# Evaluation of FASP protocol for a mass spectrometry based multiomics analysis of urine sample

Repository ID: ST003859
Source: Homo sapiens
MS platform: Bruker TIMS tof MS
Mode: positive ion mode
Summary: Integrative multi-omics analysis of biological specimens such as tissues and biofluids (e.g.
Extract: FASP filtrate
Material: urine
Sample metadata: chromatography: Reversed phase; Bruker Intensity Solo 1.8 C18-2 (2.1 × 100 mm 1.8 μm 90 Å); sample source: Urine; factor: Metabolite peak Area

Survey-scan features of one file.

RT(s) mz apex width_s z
519 398.248 1.8e3 7 1
519 349.180 1.7e3 7 -
520 403.227 2.4e3 5 -
520 191.140 2.4e3 9 -
520 209.114 2.0e3 15 -
520 253.150 8.0e3 7 1
520 748.344 6.7e3 3 1
520 331.170 6.0e3 6 1
520 282.149 5.9e3 7 -
520 412.209 4.5e3 6 1
520 303.127 4.3e3 7 -
520 205.083 2.7e3 9 -
520 440.274 2.2e3 6 -
520 574.261 2.1e3 7 -
521 263.135 3.2e3 7 -
521 604.307 3.2e3 7 -
521 278.098 3.0e3 7 -
521 411.157 2.7e3 12 -
521 347.217 2.0e3 8 -
521 276.155 7.8e3 9 1
521 134.094 7.4e3 7 -
521 197.126 5.7e3 7 -
521 277.140 3.6e3 7 -
522 425.136 2.1e3 6 -
522 261.118 2.1e3 8 -
523 295.150 6.2e3 7 -
523 371.163 5.4e3 7 1
523 509.267 4.5e3 10 -
523 367.242 3.4e3 7 1
523 537.226 2.4e3 8 -
523 467.204 1.8e3 7 -
523 204.084 1.7e3 8 -
523 565.254 8.1e3 6 1
523 525.262 6.2e3 6 1
523 560.299 5.7e3 7 1
523 203.067 5.3e3 7 -
523 361.196 4.2e3 7 1
523 290.171 2.6e3 8 -
523 283.202 2.2e3 6 -
523 324.103 1.8e3 7 -
